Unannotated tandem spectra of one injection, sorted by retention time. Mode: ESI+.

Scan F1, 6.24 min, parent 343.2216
78.9077 = 4
89.0602 = 4
90.9774 = 21
107.9676 = 7
272.8324 = 5
299.1985 = 7
343.2221 = 100

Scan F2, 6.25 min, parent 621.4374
62.9824 = 6
73.8916 = 4
81.9290 = 3
164.2152 = 4
175.7931 = 4
232.1049 = 5
244.9487 = 4
264.2702 = 6
323.1993 = 4
325.2147 = 4
341.2057 = 28
343.2219 = 100
344.2319 = 21

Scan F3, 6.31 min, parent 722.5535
184.0742 = 1
203.0531 = 2
542.5014 = 1
722.5529 = 100

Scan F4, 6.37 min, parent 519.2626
80.9486 = 1
90.9773 = 1
104.1075 = 1
251.0459 = 5
252.0521 = 1
307.1081 = 7
308.1159 = 2
315.1947 = 1
363.1713 = 11
364.1736 = 4
365.1833 = 1
419.2340 = 5
420.2469 = 2
475.3054 = 1
519.2612 = 100

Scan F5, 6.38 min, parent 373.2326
90.9765 = 100
106.9443 = 3
148.1319 = 2
158.9653 = 4
162.0643 = 3
221.8332 = 3
327.2262 = 95
328.2299 = 25
329.2462 = 4
373.2378 = 28

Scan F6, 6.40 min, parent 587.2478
113.0653 = 2
113.0723 = 13
114.0921 = 5
250.8714 = 2
315.1966 = 9
519.2609 = 100
520.2654 = 45

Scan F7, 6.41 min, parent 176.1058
68.0500 = 4
82.0526 = 46
88.0224 = 9
93.0452 = 3
94.0525 = 19
95.0605 = 22
107.9675 = 3
108.0690 = 7
119.0501 = 3
120.0568 = 4
134.0712 = 57
135.0043 = 3
135.0791 = 100
136.0494 = 4
136.0838 = 4
153.0916 = 8
161.0822 = 12
176.1055 = 52

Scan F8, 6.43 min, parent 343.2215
89.0604 = 5
90.9771 = 10
107.9674 = 7
119.0870 = 4
299.1999 = 20
343.2212 = 100

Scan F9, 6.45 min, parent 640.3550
78.9320 = 6
107.0794 = 5
133.0868 = 6
160.0342 = 100
343.2277 = 29
417.0638 = 6
572.3683 = 77
573.3818 = 38

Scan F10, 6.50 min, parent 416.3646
67.0548 = 2
69.0703 = 1
90.9773 = 6
95.0859 = 2
136.9652 = 1
150.0674 = 32
151.0753 = 90
152.0829 = 15
163.0769 = 1
164.0842 = 2
177.0921 = 2
191.1066 = 32
192.1127 = 5
201.7849 = 1
205.1245 = 2
209.9862 = 1
325.2148 = 3
416.3644 = 100

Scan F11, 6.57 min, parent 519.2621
58.0060 = 4
90.9772 = 9
227.2229 = 5
250.2568 = 5
262.2543 = 6
315.1950 = 20
344.2620 = 6
356.6695 = 5
519.2607 = 100

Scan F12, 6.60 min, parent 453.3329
57.0705 = 6
69.0451 = 5
80.9485 = 6
90.9772 = 8
181.9510 = 7
187.0365 = 100
309.0794 = 5
319.8147 = 6
413.2699 = 18
453.3379 = 11

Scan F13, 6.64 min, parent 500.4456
90.9764 = 51
91.9812 = 4
158.9643 = 33
226.9533 = 7
227.9565 = 6
500.4435 = 100

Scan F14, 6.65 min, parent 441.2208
59.0609 = 4
90.9766 = 100
158.9650 = 5
216.2015 = 5
224.0941 = 4
238.1577 = 4
271.1575 = 6
277.7476 = 5
327.2266 = 73
328.2317 = 12
345.3441 = 4
373.2329 = 69
374.2411 = 7

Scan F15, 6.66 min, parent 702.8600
90.9766 = 68
91.0582 = 5
146.1542 = 4
158.9640 = 66
159.9692 = 5
169.8825 = 3
184.0752 = 5
195.8134 = 3
226.9513 = 100
294.9406 = 8
362.9309 = 6
640.4286 = 5

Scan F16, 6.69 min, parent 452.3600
50.0250 = 5
52.0185 = 3
80.9483 = 14
91.9133 = 4
116.9851 = 4
133.0868 = 4
158.9657 = 6
187.0366 = 100
270.9975 = 5
312.1611 = 5
343.2239 = 6
353.0138 = 5
452.3636 = 69

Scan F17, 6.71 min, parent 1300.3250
73.0478 = 19
91.0573 = 100
146.9834 = 8
167.0575 = 19
225.0447 = 8
285.0134 = 22
287.0095 = 16
299.0661 = 23
300.0670 = 26
301.0637 = 19
355.0765 = 28
356.0772 = 25
357.0676 = 32
358.0732 = 10
359.0350 = 17
360.0326 = 16
361.0333 = 28
430.0955 = 7

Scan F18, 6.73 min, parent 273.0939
53.9914 = 1
55.9613 = 1
59.0848 = 1
88.0173 = 1
100.9299 = 1
118.0287 = 1
118.9725 = 1
135.0036 = 1
142.0052 = 1
150.0933 = 1
150.1048 = 5
201.1673 = 1
204.0694 = 1
204.2280 = 1
231.1003 = 1
273.0938 = 100

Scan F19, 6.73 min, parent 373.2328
77.9125 = 2
90.9766 = 100
139.1122 = 2
158.9654 = 3
163.9695 = 2
277.2973 = 2
285.7131 = 2
327.2266 = 88
328.2311 = 23
373.2346 = 18

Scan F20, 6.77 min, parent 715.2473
90.9775 = 4
100.9934 = 3
142.9404 = 16
164.9204 = 100
232.9078 = 26
249.1044 = 3
300.8987 = 8
303.7848 = 3

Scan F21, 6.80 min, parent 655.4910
317.2074 = 21
318.2155 = 4
336.7450 = 2
635.2052 = 2
655.4899 = 100

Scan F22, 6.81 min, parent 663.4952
73.0293 = 1
184.0743 = 1
323.0433 = 1
337.2773 = 1
663.4951 = 100

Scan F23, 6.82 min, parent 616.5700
52.9317 = 6
56.9444 = 6
67.0554 = 6
73.0290 = 9
76.0339 = 5
175.0312 = 6
256.1805 = 7
261.1970 = 7
298.7011 = 6
332.8410 = 7
428.7032 = 7
437.8521 = 8
454.7263 = 7
491.5859 = 7
616.5663 = 100

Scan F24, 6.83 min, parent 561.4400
55.0551 = 6
251.0292 = 6
255.7791 = 7
263.7342 = 7
267.9351 = 6
335.1691 = 7
561.4470 = 100

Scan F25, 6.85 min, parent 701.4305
59.0500 = 2
59.9403 = 2
86.0969 = 5
90.9766 = 96
158.9638 = 69
184.0754 = 4
226.9514 = 100
248.2867 = 3
285.0087 = 2
294.9434 = 11
329.2473 = 3
362.9327 = 9
545.7175 = 3
701.4401 = 9

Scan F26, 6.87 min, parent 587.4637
63.0591 = 6
66.0840 = 5
68.0050 = 5
80.9484 = 7
85.0216 = 7
90.9770 = 10
115.8563 = 7
315.1949 = 25
378.3138 = 8
587.4711 = 100

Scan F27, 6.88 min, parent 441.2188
59.0611 = 24
68.9984 = 4
90.9766 = 84
271.1577 = 5
327.2264 = 100
328.2363 = 24
373.2319 = 69
374.2430 = 20
429.7067 = 4

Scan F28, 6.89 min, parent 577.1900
64.9571 = 5
73.0291 = 10
90.9767 = 64
115.8801 = 5
142.9398 = 11
164.9204 = 87
209.1971 = 7
327.2259 = 83
328.2348 = 14
373.2322 = 100
374.2424 = 29
376.3370 = 7
440.9695 = 7

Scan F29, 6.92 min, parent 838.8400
73.0287 = 7
90.9766 = 42
97.1210 = 5
158.9641 = 58
184.0734 = 49
198.0246 = 5
226.9512 = 100
294.9411 = 6
362.9319 = 9
455.2125 = 5
738.0649 = 6

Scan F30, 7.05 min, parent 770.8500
86.0972 = 12
90.9765 = 59
110.8745 = 3
139.0170 = 4
156.9710 = 3
158.9639 = 60
184.0733 = 77
198.0891 = 28
226.9309 = 5
226.9511 = 100
227.9572 = 5
236.2395 = 5
284.8465 = 3
294.9412 = 10
335.2459 = 3
362.9326 = 16
574.5609 = 4
603.4960 = 3

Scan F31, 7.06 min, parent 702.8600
60.0607 = 2
66.0492 = 2
90.9765 = 71
91.0586 = 3
91.9806 = 2
158.9640 = 74
184.0761 = 3
226.9512 = 100
294.9425 = 13
362.9338 = 10
577.4488 = 2

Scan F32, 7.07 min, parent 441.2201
59.0611 = 23
90.9765 = 100
104.1157 = 4
158.9653 = 6
189.9850 = 6
327.2257 = 98
328.2339 = 19
373.2323 = 82
374.2412 = 20

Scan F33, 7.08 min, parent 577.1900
90.9766 = 65
158.9645 = 7
159.8332 = 6
164.9221 = 6
266.2012 = 6
327.2257 = 89
328.2320 = 11
373.2313 = 100
374.2416 = 31
516.2556 = 7

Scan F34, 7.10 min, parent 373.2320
60.9875 = 1
90.9764 = 100
95.1098 = 2
106.8771 = 2
111.9213 = 2
155.8533 = 2
238.9115 = 2
327.2258 = 97
328.2292 = 26
329.2526 = 2

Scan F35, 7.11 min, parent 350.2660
62.0612 = 6
63.9700 = 5
78.1111 = 5
90.9772 = 8
137.9109 = 5
218.8581 = 5
303.2814 = 6
304.2599 = 100
305.2684 = 31
311.1273 = 11
350.2661 = 99

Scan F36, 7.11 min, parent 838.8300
73.0290 = 10
86.0969 = 5
90.9765 = 76
151.0653 = 6
158.9639 = 71
184.0760 = 53
226.9513 = 100
248.9158 = 5
294.9392 = 8
327.9767 = 5
362.9309 = 19
758.8957 = 5

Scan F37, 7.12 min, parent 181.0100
57.9354 = 2
97.0642 = 2
98.9621 = 6
100.9574 = 2
113.9649 = 7
116.9719 = 100
117.9810 = 3
118.9674 = 20
125.9731 = 4
131.9754 = 2
139.0751 = 3
139.9879 = 88
140.9958 = 14
141.9601 = 2
141.9834 = 9
148.9632 = 5
159.9701 = 2
171.9778 = 2

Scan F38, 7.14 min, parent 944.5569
54.0420 = 5
86.0963 = 40
90.9774 = 8
146.9816 = 100
236.2404 = 24
236.9458 = 6
262.2542 = 19
264.2707 = 6
276.9223 = 7
386.8520 = 6
461.9368 = 7

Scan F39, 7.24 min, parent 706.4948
57.0703 = 20
73.0286 = 3
327.0772 = 13
383.1403 = 36
384.1441 = 10
439.2029 = 64
440.2061 = 18
495.1963 = 4
495.2657 = 100
496.2691 = 32
497.2698 = 3
551.3286 = 50
552.3318 = 19
607.3903 = 49
608.3937 = 21
609.3975 = 4
663.4521 = 29
664.4570 = 14

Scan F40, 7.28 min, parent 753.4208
90.0921 = 4
90.9772 = 11
184.0734 = 32
200.8139 = 4
230.7531 = 4
460.8211 = 4
549.0339 = 4
685.4331 = 100
686.4373 = 54
687.4488 = 9

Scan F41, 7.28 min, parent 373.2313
90.9765 = 100
101.8889 = 3
158.9648 = 3
327.2263 = 87
328.2309 = 26
373.2354 = 26

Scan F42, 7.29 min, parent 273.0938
62.9824 = 1
118.9728 = 1
150.1026 = 5
233.0793 = 1
273.0938 = 100

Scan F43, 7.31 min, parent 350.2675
90.9773 = 5
146.9416 = 5
259.7982 = 6
282.2854 = 5
283.0921 = 10
304.2596 = 66
305.2671 = 23
311.1272 = 17
311.1997 = 6
350.2656 = 100

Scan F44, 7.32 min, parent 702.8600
59.0304 = 1
65.9557 = 1
90.9765 = 83
158.9639 = 80
184.0751 = 2
207.7829 = 1
226.9302 = 6
226.9511 = 100
227.9577 = 3
263.9260 = 2
283.2652 = 3
294.9381 = 14
307.9843 = 2
362.9308 = 7
637.9736 = 2

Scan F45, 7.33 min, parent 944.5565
75.0411 = 4
86.0962 = 56
95.0859 = 5
146.9817 = 100
262.2536 = 5
264.2686 = 5
625.5214 = 17
779.7566 = 6

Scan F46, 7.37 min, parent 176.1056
82.0525 = 41
88.0224 = 16
90.9770 = 4
94.0534 = 18
95.0613 = 16
107.9678 = 18
108.0688 = 7
119.0500 = 7
134.0714 = 47
135.0037 = 12
135.0792 = 100
136.0496 = 13
136.0843 = 6
153.0915 = 5
161.0837 = 5
176.1077 = 70

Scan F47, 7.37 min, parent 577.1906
57.0041 = 6
66.9649 = 6
73.8881 = 5
90.9766 = 81
227.2002 = 7
327.2265 = 77
328.2339 = 11
373.2316 = 100
374.2415 = 27
449.2485 = 7

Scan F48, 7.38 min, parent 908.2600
73.0475 = 30
91.0572 = 100
158.9652 = 13
167.0551 = 51
225.0460 = 35
226.9538 = 27
239.0951 = 71
240.0995 = 34
285.0115 = 14
299.0654 = 45
300.0665 = 12
355.0752 = 34
356.0759 = 35
357.0734 = 13
359.0334 = 30
361.0298 = 15
429.0935 = 15
431.0955 = 28

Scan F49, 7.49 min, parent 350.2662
78.9775 = 5
90.9772 = 6
158.9651 = 7
304.2597 = 100
305.2657 = 20
311.1269 = 9
316.3080 = 5
335.2276 = 7
350.2662 = 97

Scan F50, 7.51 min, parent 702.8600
90.9765 = 80
141.9098 = 2
158.9639 = 74
226.9308 = 5
226.9512 = 100
227.9573 = 3
245.8082 = 2
294.9420 = 13
362.9330 = 9
553.8750 = 2

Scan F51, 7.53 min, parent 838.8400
70.0144 = 4
90.0890 = 4
90.9766 = 59
150.0225 = 4
158.9641 = 65
184.0731 = 46
226.9514 = 100
256.7692 = 5
294.9387 = 13
434.4870 = 5
610.5817 = 5

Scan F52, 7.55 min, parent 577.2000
51.0251 = 6
56.0149 = 7
90.9765 = 100
158.9649 = 15
230.9957 = 8
327.2249 = 89
328.2343 = 9
373.2303 = 91
374.2417 = 14

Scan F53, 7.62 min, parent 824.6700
86.0971 = 27
143.1193 = 8
146.9834 = 15
184.0734 = 100
185.0795 = 9
455.3467 = 7
666.6287 = 9
824.6707 = 15

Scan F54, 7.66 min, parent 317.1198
63.0502 = 1
80.9487 = 15
82.1088 = 1
82.9456 = 5
90.9765 = 26
106.0659 = 2
165.1155 = 2
216.1278 = 2
221.9231 = 2
249.9189 = 6
271.1185 = 2
317.1200 = 100

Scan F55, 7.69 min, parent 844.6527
55.0549 = 1
57.0702 = 2
60.0811 = 2
69.0706 = 1
71.0736 = 1
71.0857 = 2
81.0706 = 1
83.0855 = 2
85.1018 = 1
86.0964 = 17
104.1069 = 2
124.9997 = 3
146.9818 = 11
184.0733 = 100
185.0768 = 5

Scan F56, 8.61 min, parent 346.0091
70.0656 = 8
112.0995 = 100
116.9519 = 8
172.0311 = 8
200.9736 = 7
217.0294 = 10
302.0176 = 45
322.8650 = 8
344.0243 = 6
346.0122 = 7

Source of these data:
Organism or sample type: Homo sapiens
Mass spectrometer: Q Exactive
Preparation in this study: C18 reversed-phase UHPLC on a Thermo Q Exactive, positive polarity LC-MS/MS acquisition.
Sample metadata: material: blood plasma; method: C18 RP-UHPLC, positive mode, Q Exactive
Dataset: ONR HumanStudy
Keywords: Sleep
MassIVE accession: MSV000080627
